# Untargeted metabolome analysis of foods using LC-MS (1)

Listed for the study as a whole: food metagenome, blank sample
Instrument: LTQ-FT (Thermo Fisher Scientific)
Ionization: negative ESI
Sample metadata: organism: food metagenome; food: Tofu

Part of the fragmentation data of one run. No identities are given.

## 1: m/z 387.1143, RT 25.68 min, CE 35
(341.2111 999) (351.0376 50)

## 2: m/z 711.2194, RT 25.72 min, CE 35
(279.0933 213) (363.9312 147) (390.1240 190)
(392.0800 300) (423.9701 862) (537.3437 740)
(560.5327 305) (582.2631 596) (586.0659 103)
(630.8002 523) (665.1088 999) (675.5624 278)
(689.5253 407) (693.2174 793) (694.0096 563)

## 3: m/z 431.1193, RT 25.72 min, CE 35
(136.9400 999) (189.2395 38) (204.1222 70)
(281.1985 77) (283.1850 40) (293.3150 113)
(299.2101 299) (301.2916 41) (311.2152 187)
(341.2480 179) (356.1112 32) (385.0211 119)
(386.0196 34) (387.0526 105) (395.2202 36)
(400.2594 50) (410.9793 57) (412.4400 51)
(413.2485 246)

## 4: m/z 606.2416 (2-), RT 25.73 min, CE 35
(239.0003 34) (452.4430 52) (464.0923 63)
(481.5023 64) (490.3810 123) (503.0805 99)
(503.6847 77) (516.2177 63) (520.9608 121)
(524.8234 99) (533.1500 53) (541.8367 589)
(558.3877 39) (559.4728 44) (568.3319 155)
(569.8878 42) (571.7532 81) (573.1966 137)
(580.7576 337) (581.3677 79) (583.4279 81)
(585.3558 173) (586.0102 147) (588.6845 107)
(589.4628 999) (590.2859 47) (597.6360 442)
(621.5432 60) (650.2452 37) (827.3632 45)
(844.7712 49) (938.5036 73) (956.5284 94)
(997.2600 53) (1032.4434 103) (1033.5684 104)

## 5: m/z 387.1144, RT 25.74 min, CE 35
(341.1935 999) (350.9915 87)

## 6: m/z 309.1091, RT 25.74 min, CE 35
(127.9982 999) (147.0672 117) (249.0145 40)
(262.9133 60) (291.2161 763)

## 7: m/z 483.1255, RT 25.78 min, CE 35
(241.1461 337) (259.1483 139) (285.0551 143)
(303.0825 999)

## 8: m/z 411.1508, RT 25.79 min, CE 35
(124.9346 85) (249.1495 655) (267.1420 999)
(309.1083 879) (348.8846 91) (365.1639 105)
(367.0533 284) (381.1928 30) (393.0447 82)

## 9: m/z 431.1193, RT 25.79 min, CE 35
(136.9084 999) (179.0980 54) (293.2523 65)
(299.2238 456) (301.2712 46) (311.0139 35)
(312.8699 30) (335.3327 31) (341.2636 37)
(385.0904 211) (386.9402 210) (388.0876 53)
(391.3059 54) (395.2213 62) (412.3233 165)
(412.9876 111)

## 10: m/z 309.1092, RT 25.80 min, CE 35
(127.9235 999) (146.9124 55) (167.0591 32)
(248.9913 91) (263.0312 153) (291.1521 752)

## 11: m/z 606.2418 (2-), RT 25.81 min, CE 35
(361.3607 51) (455.3814 68) (460.3987 52)
(477.7872 78) (486.3046 92) (490.3264 109)
(491.0942 134) (503.0119 35) (507.3086 59)
(515.8799 96) (516.8550 38) (519.3732 89)
(525.0840 161) (533.2262 169) (542.0150 233)
(562.3975 34) (568.7770 130) (571.4312 170)
(579.3042 97) (580.5887 280) (581.3442 164)
(585.3614 240) (586.0314 170) (588.2953 126)
(589.3926 999) (590.0259 195) (591.6766 33)
(597.5445 640) (598.4203 49) (600.7131 33)
(723.2376 66) (903.3984 62) (921.8635 82)
(939.4758 35) (974.5823 56) (1032.6875 193)

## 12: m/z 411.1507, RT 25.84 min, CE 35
(124.9718 113) (142.8166 42) (249.1135 837)
(267.1104 993) (309.0295 999) (349.0030 163)
(365.0282 59) (367.1194 235)

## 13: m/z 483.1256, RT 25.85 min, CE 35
(170.9558 45) (187.1413 49) (215.1010 75)
(241.1281 326) (259.0133 174) (285.1742 262)
(303.0999 999) (395.2115 56)

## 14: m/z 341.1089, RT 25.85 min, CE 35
(100.9683 89) (118.9649 122) (142.9299 173)
(149.0731 119) (160.8800 120) (179.0002 999)
(203.0545 92) (257.1257 43) (272.0009 44)
(283.2064 46) (295.0050 164) (305.2202 62)
(322.7263 118) (323.3736 125)

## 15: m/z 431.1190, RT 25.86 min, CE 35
(136.9534 999) (190.9962 32) (269.0706 81)
(281.1056 70) (299.1069 123) (341.3102 119)
(359.2537 49) (385.0109 66) (391.3255 33)
(393.1260 85) (397.4012 53) (401.0639 31)
(410.9001 52) (413.1966 107) (422.0439 71)

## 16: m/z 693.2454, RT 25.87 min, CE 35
(320.2508 63) (376.2050 78) (420.2343 109)
(466.2144 103) (480.2143 67) (486.8500 58)
(503.1762 330) (603.3362 44) (606.7655 225)
(609.1302 50) (631.6002 109) (647.0751 999)
(648.8878 101) (674.8821 251)

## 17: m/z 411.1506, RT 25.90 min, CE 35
(124.9405 132) (143.0343 50) (249.0973 854)
(267.1920 999) (309.0656 966) (349.0505 179)
(367.1791 265)

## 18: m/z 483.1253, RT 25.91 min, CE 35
(187.1107 32) (241.0894 386) (259.2129 85)
(285.1178 183) (303.0792 999) (464.9911 39)

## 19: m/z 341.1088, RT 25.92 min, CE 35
(112.9689 162) (119.0742 37) (143.0132 35)
(160.8948 222) (178.9999 999) (191.1180 35)
(211.9543 41) (213.1833 33) (251.1072 85)
(294.8510 73) (297.3382 73) (298.3503 35)
(306.0491 35)

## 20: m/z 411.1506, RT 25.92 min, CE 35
(125.8704 157) (161.0707 35) (162.0719 77)
(169.1770 32) (192.8063 37) (248.9285 429)
(250.1020 784) (267.1252 412) (268.1563 999)
(285.9821 69) (290.9760 40) (309.1086 294)
(310.1119 800) (324.3235 69) (349.9176 234)
(365.9568 146) (368.1174 614) (374.2722 58)
(379.1544 35) (394.2842 106)

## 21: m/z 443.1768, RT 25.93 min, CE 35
(397.2271 999)

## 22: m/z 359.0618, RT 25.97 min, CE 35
(147.0575 92) (173.0558 78) (191.0239 999)
(209.1273 36) (321.1991 44) (341.2684 299)

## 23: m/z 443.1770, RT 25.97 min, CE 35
(397.2283 999) (425.1063 38)

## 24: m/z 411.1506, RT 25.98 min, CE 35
(125.0193 209) (161.0326 174) (161.9992 41)
(219.9933 75) (249.3053 507) (250.1082 426)
(268.2213 999) (269.8197 109) (308.9028 371)
(310.1060 915) (319.1067 39) (324.1105 37)
(339.2018 58) (350.0041 165) (366.2611 81)
(368.1840 532) (375.8595 33)

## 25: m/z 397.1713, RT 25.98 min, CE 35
(161.0630 225) (190.9847 64) (265.0996 999)
(379.0877 34)

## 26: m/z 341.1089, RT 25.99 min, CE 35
(100.8879 83) (113.0178 181) (118.8607 252)
(143.0009 183) (155.9287 44) (160.9791 282)
(178.9852 999) (211.9819 47) (217.0662 41)
(229.0522 35) (261.2815 34) (280.8936 30)
(294.9669 191) (297.0648 129) (304.9080 85)
(323.1335 269)

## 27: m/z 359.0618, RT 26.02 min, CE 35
(128.9699 47) (146.9368 83) (173.0326 54)
(191.0339 999) (341.1975 231)

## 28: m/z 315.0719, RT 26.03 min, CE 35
(108.9455 39) (152.9812 999) (271.1301 36)

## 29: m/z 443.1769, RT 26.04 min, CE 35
(397.2080 999)

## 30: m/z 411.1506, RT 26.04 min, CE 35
(131.0366 68) (146.9826 94) (172.0715 42)
(247.7790 121) (249.1175 350) (250.0969 345)
(267.1114 442) (268.1975 398) (272.0231 69)
(286.0622 287) (288.0539 72) (309.0853 446)
(310.1823 999) (322.1604 95) (325.9190 74)
(328.3326 60) (332.0605 39) (349.8913 42)
(366.0727 321) (368.0937 425) (368.9334 122)
(375.9883 107) (383.6678 57) (384.7336 49)
(391.9094 52) (393.9106 100)

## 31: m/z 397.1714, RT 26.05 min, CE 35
(147.1483 60) (161.0432 320) (190.9641 96)
(217.1793 35) (244.7243 44) (247.1572 44)
(251.2745 30) (265.1788 999) (275.1531 41)
(293.2844 40) (353.2417 48) (367.0304 51)
(378.7962 117)

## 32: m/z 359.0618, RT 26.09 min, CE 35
(129.0087 39) (147.1154 91) (172.9492 78)
(191.0460 999) (341.0835 414)

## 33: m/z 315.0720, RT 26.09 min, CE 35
(108.9906 58) (152.9407 999)

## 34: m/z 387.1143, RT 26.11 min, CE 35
(341.1794 999)

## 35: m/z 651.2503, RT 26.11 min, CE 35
(255.8416 87) (384.2263 297) (467.2232 368)
(486.8907 109) (514.0403 88) (517.0068 121)
(561.0174 140) (563.4489 99) (567.0550 337)
(587.2023 134) (605.0051 390) (612.8834 185)
(615.2634 89) (632.8887 999) (633.9208 173)

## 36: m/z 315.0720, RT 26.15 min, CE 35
(108.9164 44) (152.9086 999)

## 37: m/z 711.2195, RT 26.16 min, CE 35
(549.4041 207) (580.3215 176) (581.1928 131)
(614.1738 154) (625.0088 367) (664.2465 404)
(665.1966 999) (665.9495 384) (675.2009 142)

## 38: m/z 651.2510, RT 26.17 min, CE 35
(291.2765 96) (309.1129 116) (374.1467 165)
(379.0020 111) (384.0425 164) (384.8244 88)
(392.1157 229) (443.3200 81) (486.2559 277)
(491.1773 104) (558.7514 110) (561.3345 119)
(586.9157 217) (605.0786 999) (607.1552 187)
(616.1841 163) (621.9687 154) (624.1190 58)
(630.9540 116) (632.5457 139) (633.6754 111)

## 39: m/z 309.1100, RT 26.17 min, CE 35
(127.9148 999) (225.1381 46) (249.0078 72)
(263.1386 55) (264.2868 33) (264.9902 140)
(270.9571 67) (291.1784 940)

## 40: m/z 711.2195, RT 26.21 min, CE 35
(326.8480 157) (423.0600 79) (546.2861 186)
(549.5130 87) (554.5638 286) (570.7158 286)
(614.6281 253) (665.3145 999) (681.0278 249)
(684.8475 95) (690.8842 180) (692.8629 514)
(693.9711 96)
